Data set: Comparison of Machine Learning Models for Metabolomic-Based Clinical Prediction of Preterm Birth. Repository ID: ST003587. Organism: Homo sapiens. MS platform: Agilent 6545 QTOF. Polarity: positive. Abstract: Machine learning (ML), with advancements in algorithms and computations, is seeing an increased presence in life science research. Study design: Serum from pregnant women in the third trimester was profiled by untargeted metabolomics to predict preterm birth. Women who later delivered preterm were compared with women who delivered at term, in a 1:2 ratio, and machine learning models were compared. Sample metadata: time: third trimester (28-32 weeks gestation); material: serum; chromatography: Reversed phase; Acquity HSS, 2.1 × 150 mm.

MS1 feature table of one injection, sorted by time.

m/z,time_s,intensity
277.139,442,3.3e3
249.109,442,3.0e3
91.505,442,1.2e3
259.128,442,1.2e3
323.080,442,1.1e3
105.033,442,7.7e2
269.078,442,6.1e2
88.509,442,5.9e2
125.986,442,3.6e3
271.050,442,1.9e3
216.097,442,1.7e3
288.921,442,1.1e3
256.086,442,9.4e2
390.252,442,9.0e2
299.151,442,7.9e2
267.192,442,5.7e2
226.052,442,3.1e3
210.080,442,2.6e3
169.054,442,2.0e3
90.976,442,2.0e3
267.079,442,1.5e3
215.060,442,1.1e3
220.935,442,1.1e3
153.554,442,9.2e2
305.028,442,9.0e2
175.071,442,8.8e2
237.041,442,8.7e2
340.179,442,8.1e2
214.918,442,8.0e2
231.097,442,7.3e2
177.007,442,6.7e2
245.050,442,6.3e2
201.086,442,6.2e2
216.923,442,5.6e2
84.959,443,2.2e3
243.055,443,1.7e3
199.181,443,7.6e2
187.064,443,6.1e2
267.157,443,1.2e3
158.154,443,1.0e3
221.161,443,6.4e2
296.256,443,9.8e2
205.144,443,9.0e2
273.107,444,8.0e2
565.353,444,6.1e2
156.139,444,6.0e2
87.044,444,5.8e2
402.169,444,1.4e3
387.204,444,1.0e3
278.173,444,5.7e2
309.129,445,3.5e3
307.098,445,1.4e3
369.188,445,8.8e2
397.183,445,6.0e2
371.098,445,2.1e3
323.266,445,6.1e2
301.284,445,1.4e3
245.621,445,9.5e2
388.088,445,9.4e2
237.110,445,8.2e2
605.355,445,7.3e2
367.172,445,6.1e2
482.740,445,6.0e2
511.234,446,3.6e3
247.122,446,2.5e3
275.117,446,2.3e3
461.268,446,2.2e3
57.069,446,1.8e3
230.144,446,1.7e3
190.001,446,1.3e3
107.966,446,1.3e3
252.129,446,1.3e3
248.117,446,1.2e3
230.248,446,1.1e3
373.664,446,7.8e2
299.146,446,7.1e2
112.991,446,7.1e2
340.219,446,6.6e2
355.194,446,2.9e3
459.292,446,2.7e3
319.083,446,2.4e3
365.125,446,2.3e3
170.084,446,1.9e3
349.205,446,1.8e3
481.274,446,1.7e3
240.129,446,1.7e3
257.107,446,9.2e2
356.195,446,8.9e2
366.182,446,8.3e2
512.203,446,7.8e2
131.930,446,7.3e2
145.122,446,6.7e2
247.620,446,6.5e2
488.225,446,5.7e2
223.048,446,5.6e2
339.219,446,2.0e3
318.076,446,1.6e3
109.101,446,1.4e3
325.093,446,1.1e3
475.257,446,9.9e2
183.069,446,8.5e2
150.072,447,2.5e3
172.028,447,1.6e3
374.167,447,9.8e2
178.070,447,8.0e2
276.157,447,7.7e2
357.191,447,5.9e2
321.104,447,5.6e2
263.123,447,1.9e3
349.157,447,1.0e3
293.172,447,3.4e3
279.156,448,2.1e3
364.117,448,7.8e2
351.178,448,7.6e2
369.224,448,1.5e3
313.097,448,7.9e2
245.116,448,1.8e3
289.140,448,1.6e3
175.080,448,1.2e3
151.567,448,6.3e2
290.268,449,1.4e3
315.177,449,9.8e2
385.182,449,8.3e2
313.198,449,4.2e3
307.151,449,1.4e3
359.203,449,8.4e2
259.129,450,1.6e3
261.146,450,1.0e3
282.113,450,8.0e2
249.146,450,2.2e3
223.169,450,7.7e2
236.135,450,6.1e2
151.148,450,6.7e2
277.141,451,2.5e3
243.159,451,1.5e3
311.146,451,1.4e3
261.169,451,7.8e2
247.130,451,1.7e3
403.229,451,7.3e2
217.120,451,1.9e3
211.131,452,1.8e3
205.120,452,6.6e2
295.188,452,2.5e3
506.306,452,2.1e3
437.789,452,6.0e2
440.768,453,1.3e3
462.781,453,1.2e3
528.820,453,9.1e2
451.288,453,5.7e2
572.345,453,1.1e3
184.170,453,8.9e2
407.203,454,3.4e3
295.151,454,2.4e3
550.331,454,1.4e3
415.775,454,6.1e2
462.279,454,2.5e3
528.318,454,1.8e3
374.227,454,1.2e3
337.161,454,7.1e2
440.266,454,2.6e3
418.253,454,2.4e3
396.240,454,2.1e3
681.438,454,1.4e3
637.412,454,1.2e3
506.807,454,1.0e3
769.490,454,7.9e2
484.292,455,2.2e3
616.370,455,5.8e2
259.094,455,1.9e3
725.464,455,1.1e3
572.846,455,6.9e2
469.240,455,6.7e2
459.802,455,5.9e2
481.814,455,7.5e2
594.358,456,8.7e2
148.562,456,7.1e2
503.828,456,6.1e2
302.215,456,2.4e3
199.133,456,6.8e2
221.152,456,5.9e2
130.966,456,6.7e2
239.126,457,2.1e3
239.162,457,6.6e2
593.386,458,9.4e2
500.378,459,7.8e2
535.308,459,5.9e2
231.096,459,5.4e2
225.128,459,1.1e3
133.557,459,7.5e2
249.109,459,7.3e2
122.097,460,8.5e2
549.357,460,1.0e3
219.136,460,7.4e2
491.282,460,6.6e2
221.115,460,5.9e2
447.256,461,5.9e2
315.215,461,2.3e3
68.993,461,2.2e3
469.269,461,7.1e2
519.312,462,1.2e3
548.339,462,1.7e3
203.104,462,1.4e3
206.117,462,2.4e3
181.123,462,8.3e2
343.295,463,1.1e3
81.521,463,1.8e3
163.039,463,8.6e2
228.196,463,3.5e3
231.063,463,2.2e3
285.257,463,1.7e3
268.188,463,1.4e3
297.130,463,6.0e2
184.591,465,1.3e3
287.172,465,1.2e3
333.165,465,1.1e3
213.128,465,1.0e3
162.127,465,9.0e2
271.190,465,3.0e3
289.201,465,2.8e3
483.255,465,7.9e2
164.078,465,6.5e2
327.148,465,5.7e2
180.102,465,6.8e2
351.177,466,4.3e3
223.167,466,6.2e2
281.172,468,2.2e3
172.169,468,1.2e3
349.198,469,3.3e3
405.187,470,8.3e2
294.109,471,6.5e2
209.115,471,5.8e2
180.136,471,1.8e3
461.273,471,7.4e2
667.418,471,5.9e2
483.255,471,3.7e3
391.208,471,1.6e3
250.114,471,8.7e2
351.215,471,8.5e2
253.178,472,3.8e3
251.125,472,1.5e3
443.262,472,8.6e2
623.880,472,5.8e2
88.509,472,5.7e2
230.248,472,2.9e3
109.101,472,9.8e2
601.866,472,6.8e2
247.167,472,5.9e2
411.198,473,1.6e3
623.390,473,1.1e3
579.854,473,9.1e2
579.364,473,1.8e3
431.261,473,1.7e3
535.338,473,2.8e3
89.008,473,6.0e2
557.339,474,1.7e3
413.136,474,1.6e3
601.365,474,1.1e3
513.815,474,1.1e3
337.161,474,1.0e3
279.192,474,9.3e2
448.294,474,8.1e2
295.151,475,1.3e3
503.318,475,1.8e3
535.828,475,1.1e3
404.269,475,8.2e2
583.253,475,5.6e2
315.214,476,1.4e3
491.314,476,3.5e3
513.313,476,2.2e3
491.802,476,1.1e3
510.835,476,5.9e2
633.254,476,1.1e3
488.822,476,6.0e2
469.287,477,2.1e3
162.039,477,6.3e2
157.500,477,5.9e2
258.534,477,2.3e3
239.162,477,2.2e3
238.021,477,2.1e3
150.016,477,1.7e3
359.239,477,1.6e3
236.073,477,7.8e2
347.040,477,7.3e2
459.068,477,7.3e2
175.025,477,6.9e2
339.177,477,6.1e2
179.014,477,1.5e3
302.999,477,1.5e3
158.519,477,1.1e3
171.027,477,6.5e2
129.001,477,6.5e2
266.520,477,6.2e2
219.048,478,2.0e3
180.963,478,8.0e2
447.776,478,9.5e2
492.319,478,7.3e2
385.221,479,2.0e3
292.188,479,9.0e2
303.156,479,7.8e2
212.088,479,8.2e2
225.196,479,4.2e3
172.169,479,3.2e3
247.178,479,1.3e3
367.212,479,1.3e3
335.182,480,1.4e3
425.763,480,7.7e2
285.177,480,5.5e2
223.167,480,5.7e2
425.260,481,1.7e3
251.162,481,1.1e3
273.146,481,2.2e3
147.031,482,5.7e2
265.104,482,5.7e2
385.138,482,1.0e3
221.151,483,4.0e3
249.146,483,2.9e3
223.130,483,1.9e3
247.131,483,1.4e3
225.148,483,6.8e2
345.216,484,6.7e2
84.959,484,1.9e3
275.161,484,1.5e3
321.166,485,1.1e3
186.957,485,1.0e3
381.234,485,7.1e2
128.951,485,1.6e3
403.253,485,9.2e2
461.271,486,5.8e2
695.453,486,5.7e2
307.188,486,2.8e3
178.123,487,4.0e3
212.089,487,1.0e3
385.221,487,9.8e2
425.214,488,2.4e3
417.245,488,7.8e2
271.130,489,9.8e2
265.104,489,6.1e2
142.976,489,7.7e2
101.950,489,8.6e2
305.172,490,9.9e2
61.008,490,2.4e3
325.161,490,2.0e3
337.162,490,1.4e3
369.224,491,3.8e3
157.083,491,7.3e2
257.071,491,1.0e3
457.273,491,5.5e2
397.219,491,5.5e2
285.066,492,1.4e3
305.209,492,8.5e2
383.174,492,7.5e2
373.219,492,6.7e2
450.320,492,3.6e3
432.310,492,2.8e3
224.096,492,7.5e2
230.113,492,7.0e2
240.068,492,6.6e2
414.300,492,3.4e3
353.157,492,2.4e3
265.148,492,1.6e3
244.638,492,1.4e3
494.284,492,8.1e2
140.068,492,7.2e2
488.268,492,6.7e2
630.386,493,9.5e2
317.172,493,6.8e2
347.266,493,6.1e2
223.167,493,5.8e2
179.143,493,1.6e3
219.136,493,2.5e3
302.305,493,1.9e3
606.382,493,1.5e3
265.176,493,1.4e3
652.400,493,6.0e2
608.374,494,1.2e3
607.397,494,8.5e2
630.888,494,5.8e2
309.130,495,2.4e3
329.316,495,1.4e3
264.097,495,8.4e2
155.570,495,7.0e2
371.239,495,6.3e2
176.143,495,2.8e3
253.141,495,1.8e3
343.208,495,1.5e3
275.123,495,9.1e2
577.354,495,8.8e2
213.148,495,8.4e2
418.253,495,6.8e2
558.420,495,6.8e2
405.188,495,2.0e3
586.360,495,1.4e3
323.146,495,8.2e2
96.961,495,7.6e2
387.179,496,2.2e3
564.347,496,1.7e3
425.135,496,1.4e3
404.206,496,1.5e3
542.836,496,1.1e3
307.151,496,1.2e3
